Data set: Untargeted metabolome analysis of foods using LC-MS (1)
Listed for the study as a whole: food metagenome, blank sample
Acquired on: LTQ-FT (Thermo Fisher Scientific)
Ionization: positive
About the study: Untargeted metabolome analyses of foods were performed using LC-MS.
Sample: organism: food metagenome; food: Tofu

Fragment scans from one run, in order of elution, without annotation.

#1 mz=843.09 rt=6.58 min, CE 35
VERY STRONG (>70%)	749.733
STRONG (30-70%)	731.371

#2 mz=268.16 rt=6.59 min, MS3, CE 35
VERY STRONG (>70%)	212.053
WEAK (<10%)	252.050

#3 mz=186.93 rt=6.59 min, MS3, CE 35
VERY STRONG (>70%)	145.897
STRONG (30-70%)	114.879
MEDIUM (10-30%)	163.913 124.922
WEAK (<10%)	142.808 135.791 100.991 96.778

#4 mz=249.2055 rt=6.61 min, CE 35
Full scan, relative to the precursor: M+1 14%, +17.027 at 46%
VERY STRONG (>70%)	173.013
MEDIUM (10-30%)	174.795 159.148 114.992
WEAK (<10%)	203.059 123.094 116.950 100.876

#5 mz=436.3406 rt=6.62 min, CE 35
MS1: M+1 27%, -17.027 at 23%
VERY STRONG (>70%)	391.010
WEAK (<10%)	419.368 394.890 148.887

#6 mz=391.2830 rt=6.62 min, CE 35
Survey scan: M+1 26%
VERY STRONG (>70%)	280.053 148.967
STRONG (30-70%)	279.085 261.106
MEDIUM (10-30%)	373.843 261.819 166.962 150.050
WEAK (<10%)	374.955 364.221 350.276 346.984 345.787 337.884 329.324 316.212 304.102 262.909 167.967

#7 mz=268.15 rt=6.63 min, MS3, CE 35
VERY STRONG (>70%)	212.108
WEAK (<10%)	252.141

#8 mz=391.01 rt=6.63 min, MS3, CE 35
VERY STRONG (>70%)	148.861
STRONG (30-70%)	260.290 166.993
MEDIUM (10-30%)	278.939

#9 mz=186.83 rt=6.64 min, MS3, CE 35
VERY STRONG (>70%)	145.842
STRONG (30-70%)	142.843 124.899
MEDIUM (10-30%)	164.061 114.888 96.832
WEAK (<10%)	129.004

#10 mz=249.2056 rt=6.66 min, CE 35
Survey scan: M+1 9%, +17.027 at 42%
VERY STRONG (>70%)	172.911
MEDIUM (10-30%)	116.870
WEAK (<10%)	230.900 208.914 203.053 174.850 100.938

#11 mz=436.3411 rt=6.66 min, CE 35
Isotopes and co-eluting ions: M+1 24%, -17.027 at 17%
VERY STRONG (>70%)	391.042
WEAK (<10%)	417.928 400.239 394.949

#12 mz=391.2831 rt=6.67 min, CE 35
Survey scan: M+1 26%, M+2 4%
VERY STRONG (>70%)	280.034
STRONG (30-70%)	148.976
MEDIUM (10-30%)	375.339 351.106 278.942 168.138 167.032
WEAK (<10%)	149.988
